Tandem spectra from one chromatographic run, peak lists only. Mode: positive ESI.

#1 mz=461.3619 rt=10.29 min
| m/e | Relative intensity |
| ---: | ---: |
| 122.928 | 13 |
| 133.085 | 13 |
| 142.939 | 13 |
| 195.101 | 13 |
| 197.072 | 13 |
| 207.133 | 17 |
| 219.098 | 13 |
| 242.812 | 13 |
| 251.164 | 12 |
| 293.191 | 14 |
| 319.199 | 15 |
| 323.174 | 13 |
| 335.213 | 19 |
| 347.209 | 14 |
| 419.320 | 30 |
| 420.331 | 29 |
| 431.353 | 14 |
| 437.335 | 23 |
| 442.223 | 14 |
| 459.334 | 39 |
| 459.414 | 35 |
| 461.355 | 100 |

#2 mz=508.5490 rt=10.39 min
| m/e | Relative intensity |
| ---: | ---: |
| 83.093 | 22 |
| 123.102 | 18 |
| 149.132 | 21 |
| 166.096 | 19 |
| 233.182 | 17 |
| 253.136 | 20 |
| 268.290 | 31 |
| 281.096 | 18 |
| 284.293 | 21 |
| 285.290 | 18 |
| 347.221 | 19 |
| 347.295 | 18 |
| 365.187 | 20 |
| 371.165 | 23 |
| 398.229 | 24 |
| 433.249 | 17 |
| 469.329 | 24 |
| 505.325 | 66 |
| 506.337 | 52 |
| 506.431 | 20 |
| 506.510 | 22 |
| 506.562 | 100 |

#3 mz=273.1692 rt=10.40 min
| m/e | Relative intensity |
| ---: | ---: |
| 94.071 | 71 |
| 109.062 | 84 |
| 111.081 | 100 |
| 161.129 | 49 |
| 163.139 | 78 |
| 168.075 | 80 |
| 176.090 | 89 |
| 203.159 | 82 |
| 212.011 | 69 |
| 212.882 | 27 |
| 215.150 | 96 |
| 259.131 | 69 |
| 260.141 | 71 |

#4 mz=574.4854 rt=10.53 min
| m/e | Relative intensity |
| ---: | ---: |
| 170.970 | 8 |
| 180.096 | 25 |
| 185.113 | 6 |
| 226.958 | 7 |
| 233.173 | 9 |
| 264.128 | 6 |
| 294.167 | 12 |
| 361.274 | 7 |
| 407.155 | 7 |
| 420.329 | 6 |
| 445.406 | 7 |
| 473.419 | 9 |
| 495.561 | 7 |
| 515.240 | 6 |
| 515.442 | 8 |
| 541.385 | 6 |
| 571.419 | 14 |
| 571.482 | 7 |
| 571.498 | 11 |
| 571.916 | 6 |
| 572.554 | 6 |
| 574.479 | 100 |

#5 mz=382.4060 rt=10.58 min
| m/e | Relative intensity |
| ---: | ---: |
| 130.070 | 12 |
| 135.075 | 13 |
| 139.072 | 12 |
| 140.142 | 12 |
| 147.116 | 28 |
| 158.151 | 100 |
| 158.180 | 14 |
| 159.157 | 24 |
| 163.143 | 12 |
| 165.125 | 12 |
| 183.065 | 13 |
| 186.183 | 15 |
| 197.077 | 16 |
| 237.113 | 15 |
| 237.150 | 13 |
| 253.138 | 12 |
| 266.149 | 12 |
| 270.275 | 13 |
| 272.065 | 12 |
| 299.274 | 15 |
| 337.230 | 14 |
| 367.179 | 12 |

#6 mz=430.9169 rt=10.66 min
| m/e | Relative intensity |
| ---: | ---: |
| 153.052 | 12 |
| 158.961 | 90 |
| 159.964 | 12 |
| 161.078 | 12 |
| 167.103 | 12 |
| 177.127 | 11 |
| 186.822 | 11 |
| 195.009 | 14 |
| 226.950 | 100 |
| 226.981 | 13 |
| 227.952 | 19 |
| 289.233 | 11 |
| 291.162 | 11 |
| 323.319 | 11 |
| 333.209 | 12 |
| 353.266 | 14 |
| 363.193 | 13 |
| 367.202 | 11 |
| 373.203 | 11 |
| 429.231 | 30 |
| 429.269 | 14 |
| 429.327 | 21 |

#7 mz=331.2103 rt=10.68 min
| m/e | Relative intensity |
| ---: | ---: |
| 83.024 | 18 |
| 105.960 | 7 |
| 123.049 | 12 |
| 132.981 | 13 |
| 161.013 | 7 |
| 170.150 | 15 |
| 180.965 | 8 |
| 217.037 | 13 |
| 230.219 | 12 |
| 253.832 | 15 |
| 264.123 | 12 |
| 268.056 | 12 |
| 273.131 | 17 |
| 273.163 | 13 |
| 295.790 | 11 |
| 329.208 | 16 |
| 329.674 | 10 |
| 331.207 | 100 |

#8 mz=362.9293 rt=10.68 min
| m/e | Relative intensity |
| ---: | ---: |
| 90.973 | 22 |
| 107.044 | 26 |
| 111.121 | 26 |
| 128.078 | 22 |
| 158.961 | 100 |
| 193.090 | 22 |
| 209.105 | 25 |
| 223.092 | 32 |
| 226.947 | 44 |
| 233.075 | 23 |
| 235.134 | 32 |
| 265.140 | 24 |
| 277.175 | 21 |
| 291.152 | 21 |
| 293.165 | 21 |
| 296.173 | 22 |
| 301.932 | 24 |
| 345.250 | 21 |
| 361.153 | 34 |
| 361.226 | 79 |
| 361.267 | 81 |
| 361.359 | 25 |

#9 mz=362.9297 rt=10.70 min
| m/e | Relative intensity |
| ---: | ---: |
| 123.038 | 16 |
| 153.084 | 16 |
| 158.962 | 59 |
| 160.976 | 24 |
| 168.103 | 20 |
| 193.081 | 17 |
| 221.067 | 15 |
| 226.950 | 70 |
| 233.117 | 16 |
| 237.141 | 15 |
| 251.128 | 17 |
| 293.136 | 21 |
| 295.130 | 19 |
| 302.202 | 16 |
| 303.159 | 24 |
| 305.115 | 16 |
| 347.214 | 20 |
| 360.243 | 19 |
| 360.363 | 17 |
| 361.184 | 29 |
| 361.223 | 56 |
| 361.268 | 100 |

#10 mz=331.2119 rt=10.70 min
| m/e | Relative intensity |
| ---: | ---: |
| 121.057 | 50 |
| 133.100 | 53 |
| 135.115 | 59 |
| 155.102 | 78 |
| 159.119 | 55 |
| 165.799 | 72 |
| 181.158 | 72 |
| 184.109 | 53 |
| 191.085 | 81 |
| 202.156 | 60 |
| 215.083 | 91 |
| 235.128 | 52 |
| 240.269 | 100 |
| 273.147 | 69 |
| 275.154 | 67 |
| 287.122 | 66 |
| 329.154 | 69 |
| 329.193 | 74 |

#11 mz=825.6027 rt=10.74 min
| m/e | Relative intensity |
| ---: | ---: |
| 226.950 | 22 |
| 260.165 | 17 |
| 277.098 | 17 |
| 316.161 | 16 |
| 319.084 | 18 |
| 334.159 | 16 |
| 335.218 | 17 |
| 465.215 | 17 |
| 469.126 | 17 |
| 488.366 | 17 |
| 494.567 | 39 |
| 496.579 | 27 |
| 608.424 | 18 |
| 623.418 | 17 |
| 649.477 | 18 |
| 661.439 | 35 |
| 661.483 | 20 |
| 769.610 | 20 |
| 796.517 | 16 |
| 822.557 | 25 |
| 823.643 | 19 |
| 825.596 | 100 |

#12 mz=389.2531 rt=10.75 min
| m/e | Relative intensity |
| ---: | ---: |
| 95.084 | 10 |
| 107.084 | 8 |
| 137.092 | 7 |
| 154.843 | 7 |
| 185.113 | 8 |
| 190.152 | 8 |
| 213.096 | 8 |
| 255.155 | 9 |
| 287.134 | 9 |
| 319.201 | 9 |
| 329.218 | 8 |
| 330.190 | 8 |
| 331.262 | 7 |
| 332.847 | 7 |
| 333.283 | 8 |
| 334.166 | 7 |
| 341.204 | 8 |
| 345.256 | 8 |
| 387.154 | 8 |
| 387.239 | 23 |
| 387.310 | 9 |
| 389.250 | 100 |

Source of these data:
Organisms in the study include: Acropora, Porites
Mass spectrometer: maXis
Study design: Coral holobionts on remote reef islands were sampled along transects across the interface with competing algae or other corals. Samples A to E run from coral, through the interaction zone, into the competitor. The study tests how self versus non-self interactions change the coral metabolome.
Material: coral or algae tissue disc
Extract: 70% methanol
Transect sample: A
Method: maXis qTOF positive mode
Setting: Flint island
Study: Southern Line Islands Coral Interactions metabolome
